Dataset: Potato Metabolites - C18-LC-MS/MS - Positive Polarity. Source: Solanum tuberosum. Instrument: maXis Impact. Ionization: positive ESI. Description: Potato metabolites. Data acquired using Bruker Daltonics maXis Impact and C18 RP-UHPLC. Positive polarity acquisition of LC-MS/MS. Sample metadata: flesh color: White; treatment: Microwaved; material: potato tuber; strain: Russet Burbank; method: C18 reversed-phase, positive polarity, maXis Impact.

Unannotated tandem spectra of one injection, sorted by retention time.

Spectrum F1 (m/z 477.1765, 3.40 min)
258.0671;100
276.0751;57
200.0583;35
218.0721;14
459.1555;14
90.0539;14
210.0473;14
234.0447;13
186.0434;13
277.0767;13
276.1282;12
292.0518;12
477.1756;11
274.0239;11
261.1130;11
216.1529;9
187.0319;9
255.1267;9
146.0101;9
220.1115;9
345.2343;9
228.0562;8
401.0804;8
183.9879;8
421.7928;8
299.0957;8
295.1012;8
341.1750;8
167.0444;8
185.0900;8
193.1311;7
260.1629;7
155.0111;7
184.0095;7
260.1212;7
260.9396;7

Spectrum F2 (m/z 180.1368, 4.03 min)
84.0821;100
86.0966;22
85.0833;13
130.0841;8
138.1256;7
166.1183;7
94.0706;7
85.0673;7
129.1010;6
178.1363;6
97.9724;6
86.1205;6
104.0650;6
84.1056;6
128.0879;5
120.0625;5
136.0791;5
138.0919;5
139.1172;5
118.9387;4
83.0375;4
140.0310;4

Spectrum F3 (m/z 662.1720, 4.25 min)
145.0603;100
264.0322;23
211.0708;20
195.0107;16
660.1682;15
177.0553;13
199.0707;10
585.1389;10
236.0371;9
393.0749;9
146.0626;7
274.1035;7
194.0283;6
237.0207;6
339.0618;5
179.0162;5
130.0499;5
468.1068;5
531.1281;4

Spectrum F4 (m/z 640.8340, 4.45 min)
129.1018;100
434.1775;34
640.8315;34
517.2095;28
406.1842;27
535.2242;22
167.0922;20
536.2269;19
200.1389;19
110.0714;15
603.8213;15
630.2930;14
130.1053;14
341.2226;12
189.1234;12
602.2992;12
603.3104;12
507.2314;12
491.2016;11
246.1081;11
317.2189;10
84.0825;9
296.1386;9
270.1895;9
317.1440;9
407.1897;8
228.1080;8
228.1297;8
594.8241;8
359.1699;8
389.1523;8
594.3094;8
133.0290;8
595.3085;8
604.2834;7
631.3158;7

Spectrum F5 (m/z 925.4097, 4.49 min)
276.1337;100
522.2545;79
120.0801;50
405.1759;41
165.1013;32
523.2537;29
277.1378;29
259.1069;28
229.1167;24
247.1271;21
248.1373;14
406.1807;14
505.2268;9
375.1853;9
258.1115;8
121.0830;7
504.2484;6
166.1067;5
506.2255;5
377.1873;5
260.1090;5
388.1505;5
241.0817;5

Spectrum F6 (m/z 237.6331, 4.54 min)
123.0440;100
98.9759;28
145.0238;20
222.1090;20
149.0596;14
180.1030;14
106.0435;12
165.0569;11
207.0079;11
110.0759;11
118.0358;11
119.0880;11
120.0773;11
176.0804;10
91.0586;10
123.1029;10
151.9244;10
168.1638;10
84.0568;9
127.0745;9
96.9415;9
120.1056;9
112.0835;9
116.9796;8
158.9920;8
134.0972;8
177.0556;8
215.8778;8
127.0414;8
128.1032;8
179.0984;8
118.0746;7
235.0102;7
119.0472;7
149.9604;7
161.0116;7

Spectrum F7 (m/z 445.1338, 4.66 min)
177.0543;100
145.0281;42
156.0780;18
186.1221;15
110.0713;11
129.1015;10
178.0584;9
183.1137;9
86.0978;8
136.0754;7
117.0321;7
185.1661;5
187.1406;5
201.1226;5
141.1030;5
127.0859;5
146.0307;5
269.1630;5
147.1102;4
227.1746;4

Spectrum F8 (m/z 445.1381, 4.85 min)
177.0556;100
145.0293;39
129.1022;24
136.0753;21
110.0701;13
120.0798;12
186.1239;11
117.0396;9
137.0825;8
170.0583;7
199.1792;7
207.1155;7
175.1215;7
166.0760;6
217.1449;6
130.0891;6
173.1281;6
157.0996;6
240.1337;6
159.1192;6
191.1145;6
209.1302;6
97.0327;5
217.0949;5
171.1173;5
177.1001;5
201.1202;5
211.1237;5
103.0554;5
185.0946;5
225.1057;5
84.0824;5
200.1338;5
81.0749;5
252.1146;5
290.1347;5

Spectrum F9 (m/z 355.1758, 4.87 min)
355.1775;100
163.0407;17
136.0791;15
110.0744;10
119.0546;10
129.0999;8
185.1317;8
187.1530;8
185.1071;8
149.0686;8
195.1100;7
272.1723;7
159.0915;7
145.0277;6
91.0578;6
201.0392;6
117.0347;6
152.0689;6
124.9889;6
109.0636;6
179.0766;6
123.0450;6
177.0627;5
222.1238;5
165.1012;5
227.1066;5
120.0789;5
147.1014;5
161.0715;5
93.0590;5
153.0212;5
102.0654;5
116.0589;5
130.0885;4
167.1180;4
191.0166;4

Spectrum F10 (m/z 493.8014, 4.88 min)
270.1105;100
288.1208;88
120.0815;72
129.1033;72
194.0844;64
260.1985;63
211.1071;60
228.1344;58
183.1142;54
187.0750;53
157.0971;51
117.1032;51
369.1808;48
86.0968;46
138.0931;45
84.0839;41
185.1643;41
222.1148;39
226.1237;39
201.1217;38
474.3291;37
213.1654;35
130.0500;33
388.1906;33
383.1993;32
187.1453;32
103.0560;32
177.0568;32
155.0864;31
130.1124;31
159.0778;31
110.0723;30
215.1427;29
207.1127;29
228.1025;29
286.1418;29

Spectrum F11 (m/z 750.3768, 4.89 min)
747.4471;100
748.4502;95
136.0749;39
197.1315;30
177.0554;26
272.1656;23
187.1452;22
215.1431;21
401.1974;21
129.1028;20
355.1972;18
160.0911;17
296.1979;16
461.2865;16
185.1020;16
287.1719;16
483.2935;16
662.6389;15
729.4615;15
465.2755;15
521.2845;15
562.3217;14
417.2137;14
455.3285;14
604.3339;14
186.1267;14
226.1217;14
417.1534;14
178.0706;13
389.1867;13
583.3706;13
110.0814;13
253.1069;13
383.2005;13
750.3862;13
209.1155;13

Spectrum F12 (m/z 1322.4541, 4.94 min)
177.0543;100
160.0965;58
1322.4449;40
322.1501;34
339.1066;30
142.0862;29
484.2043;20
178.0559;14
145.0271;12
304.1364;12
125.0597;11
323.1561;11
321.0908;10
340.1107;9
515.1631;9
646.2554;7
677.1998;7
487.2116;6
143.0894;6
321.1252;6
903.2523;6
1250.9230;6
759.4051;6
303.1143;5
107.0475;5
195.0667;5
642.1784;5
98.0609;5
485.2094;5
633.7649;5
433.1059;5
677.2653;5
163.0723;5
562.3755;5
628.3255;5
322.2664;5

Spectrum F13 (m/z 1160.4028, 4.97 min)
177.0551;100
160.0969;51
142.0866;28
322.1497;25
1160.4016;18
339.1077;18
178.0586;12
125.0592;8
695.3627;6
145.0271;6
340.1113;5
321.0951;4

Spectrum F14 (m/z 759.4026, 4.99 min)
759.4005;100
129.1018;61
341.1487;34
246.1431;26
84.0834;25
147.0742;23
358.1742;22
326.1735;20
683.3325;19
226.1154;18
101.0698;18
686.3680;17
183.1139;17
581.8199;16
120.0822;16
183.1487;14
568.2993;14
130.0534;13
244.1270;13
672.3626;13
101.1081;13
636.8347;12
666.3256;12
182.1309;12
228.1320;12
356.1946;11
637.3304;11
502.2928;11
227.1040;10
323.1329;10
627.8329;10
686.8760;10
295.1440;10
199.1058;9
342.1444;9
649.3849;9

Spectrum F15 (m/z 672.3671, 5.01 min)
311.1279;100
137.0570;58
215.1384;51
129.1025;51
185.0930;45
136.0731;42
271.0580;38
177.0535;36
169.1329;32
226.1513;31
201.0557;31
243.1332;25
171.1118;24
86.0968;24
147.1147;23
186.1229;23
222.1134;22
492.1976;21
296.1019;21
244.0905;21
110.0701;20
120.0797;20
244.1574;20
127.0849;19
199.1047;19
272.0683;19
313.0703;19
246.1841;19
163.0572;19
493.2052;18
130.0464;17
293.0797;17
205.0979;17
313.1523;17
216.1403;17
397.1881;17

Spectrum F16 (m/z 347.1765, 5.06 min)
222.1112;100
163.0379;76
123.0436;47
135.0438;30
165.0526;28
145.0275;26
293.1854;21
117.0324;14
112.1121;12
223.1133;12
164.0422;8
185.1653;8
186.1660;6
137.0574;5
86.0958;5
294.1851;5
124.0440;4

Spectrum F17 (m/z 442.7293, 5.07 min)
337.1029;100
305.0810;85
271.0583;71
201.0518;54
136.0755;47
137.0594;46
290.0533;35
306.0851;26
277.0851;22
147.0426;20
86.0948;19
322.0872;18
338.1089;18
173.1271;17
325.1072;15
319.0951;15
272.0633;13
293.0829;12
120.0803;12
128.1059;12
245.0591;11
202.0539;11
262.0621;11
213.0534;11
292.0620;11
295.0917;11
191.1239;11
278.0846;11
307.0894;11
287.0673;11
162.0649;10
310.1134;10
175.0645;10
169.1376;10
187.1451;10
197.0572;9

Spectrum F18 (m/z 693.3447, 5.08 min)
693.3433;100
293.1843;77
222.1114;75
531.3141;27
294.1862;14
532.3161;10
163.0372;9
223.1136;8
220.0950;5
493.2646;5
529.2983;5
513.3036;4
691.3268;4
291.1693;4
455.2141;3
221.1274;3

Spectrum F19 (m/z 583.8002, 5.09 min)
222.1115;100
583.8015;52
293.1839;20
223.1138;14
458.2296;11
165.0549;11
382.7116;10
457.7279;9
123.0430;9
347.1769;7
221.1227;7
112.1104;7
236.1272;7
472.2443;6
294.1882;5
383.2139;4
575.2896;4

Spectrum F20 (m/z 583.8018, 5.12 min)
222.1113;100
583.8005;54
293.1847;16
165.0526;14
223.1149;14
123.0431;12
382.7109;9
458.2294;8
457.7281;7
236.1271;7
129.1007;6
347.1762;6
383.2156;6
472.2470;5
575.2850;4

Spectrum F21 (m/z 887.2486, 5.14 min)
271.0576;100
272.0602;16
725.1981;15
433.1072;13
887.2494;6
726.2003;5

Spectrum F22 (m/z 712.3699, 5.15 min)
129.1010;100
570.3137;66
147.0720;60
185.1625;47
683.3248;40
84.0433;38
213.1528;38
448.2441;35
503.2879;34
183.1467;33
242.1142;33
120.0782;33
491.2467;32
705.3417;32
326.1689;29
302.1318;28
177.0546;27
320.1936;27
376.7299;27
502.2982;27
356.1886;26
246.1404;24
86.0952;24
244.1229;24
571.3190;24
591.3226;23
84.0807;23
130.0466;22
358.1649;21
404.2227;21
430.1275;20
334.1856;20
184.1503;19
257.1577;18
215.1009;18
85.0451;18

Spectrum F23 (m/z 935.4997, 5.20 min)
935.4977;100
286.1390;75
440.2126;62
357.1779;61
553.2979;37
458.2252;36
268.1270;30
197.0921;26
215.1014;25
177.0559;17
441.2186;15
258.1431;15
488.2850;15
606.8311;13
287.1440;12
215.1386;12
658.3380;12
792.9248;11
472.1088;11
650.3422;11
226.1209;11
554.2964;10
277.1220;10
509.2657;10
374.2365;10
317.0678;9
358.1866;9
226.1494;9
459.2326;9
173.0908;9
243.1385;9
571.2319;9
147.0411;9
319.0795;9
758.4341;8
240.1350;8

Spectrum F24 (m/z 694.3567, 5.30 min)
694.3558;100
222.1123;78
293.1859;23
223.1152;12
493.2663;9
493.7708;7
294.1865;6
458.2319;6
457.7303;5
165.0546;5
612.3317;5
612.8311;4
221.1282;4
603.3273;3
531.3173;3

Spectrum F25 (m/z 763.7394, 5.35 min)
446.7355;100
447.2354;41
610.3361;28
171.1458;25
470.2739;23
489.2718;22
503.2796;21
449.2421;17
136.0744;17
129.1020;16
86.0951;14
169.0971;14
622.0309;13
286.1403;13
346.7131;12
229.1329;11
360.7087;11
447.7386;11
197.1312;11
696.0483;11
325.1891;10
199.1451;10
503.7786;10
419.2191;9
143.0842;9
489.7876;9
369.6808;9
120.0761;9
227.1001;9
282.1110;9
361.2080;9
253.1166;9
598.2371;9
205.1152;8
653.3382;8
545.8339;8

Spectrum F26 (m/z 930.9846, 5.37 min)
930.9854;100
616.3249;29
299.1328;18
212.1015;16
219.1342;16
217.1324;16
617.3233;14
398.2023;12
822.4230;12
380.1911;11
199.1069;11
485.2345;10
821.9180;10
922.4701;10
120.0806;9
245.1269;9
807.9338;9
281.1219;9
346.1723;8
763.9011;8
370.2087;8
822.9290;8
562.2452;7
813.4159;7
415.1892;7
171.1093;7
618.3229;7
433.2027;7
545.2447;6
772.3741;6
91.0556;6
405.2226;6
186.1206;5
813.9135;5
814.4255;5
790.3761;5

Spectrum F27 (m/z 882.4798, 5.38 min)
882.4794;100
324.1250;2
129.1006;1
762.4084;1
120.0849;1
197.1263;1
472.1932;1
585.2763;1
211.1674;1
484.2509;1
186.1231;1
454.1938;1
371.1550;1
561.2853;1
567.2878;1
585.3231;1
271.0592;1
880.4611;1
193.1598;1
209.1021;1
829.4160;1
181.1057;1
287.1726;1
185.0819;1
401.1680;1
456.2373;1
296.2078;1
425.2368;1
865.4793;1
876.4644;1
183.1482;1
586.2894;1
490.1508;1
159.0813;1
215.1369;1
300.1216;1

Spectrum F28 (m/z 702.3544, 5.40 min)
326.1663;100
230.0736;79
183.1467;58
147.0753;45
129.1006;42
588.3187;34
587.8200;25
130.0477;22
246.1429;18
327.1258;18
184.1496;17
213.0477;16
185.0521;16
555.2331;16
502.2898;16
211.1406;16
202.0811;16
491.2477;15
276.1693;14
398.7003;14
649.3550;13
195.0387;12
229.1141;12
503.2908;12
362.1637;12
363.1977;12
590.3238;12
310.0969;11
439.2505;11
201.1221;10
298.1363;10
374.1985;10
327.1709;10
526.2719;10
344.1555;10
588.8177;9

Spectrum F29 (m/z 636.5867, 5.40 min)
396.2231;100
396.7271;51
397.2272;21
323.0853;19
129.1005;19
203.0626;18
175.1172;16
585.2809;14
454.1906;14
147.0737;14
484.2323;12
187.1059;12
185.1240;12
86.0948;12
197.1237;12
120.0762;11
300.1129;11
274.1017;10
472.1996;10
183.1479;9
223.1043;9
297.1501;9
158.0932;9
186.1209;9
185.0963;8
228.1274;8
298.2045;8
211.1383;8
115.0876;8
212.1374;8
209.1367;8
425.2231;7
237.1321;7
254.1548;7
388.2179;7
159.0744;7

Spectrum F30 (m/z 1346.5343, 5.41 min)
1346.5385;100
110.0708;98
324.1211;64
181.1050;47
209.1008;40
1340.5553;36
1343.6329;28
1344.6266;25
306.1153;23
86.0982;19
1018.3800;19
299.1729;19
1340.8582;19
453.1633;19
83.0618;18
136.0811;18
204.0829;18
1266.8511;18
261.1273;17
1301.7300;17
987.9630;16
144.0171;16
460.7943;15
1299.8870;15
1182.4771;15
1209.3042;15
1181.0255;14
1279.5468;14
439.2322;13
529.3068;13
919.1341;13
95.0625;13
84.0578;13
1046.9978;13
1239.8442;13
1330.1917;13
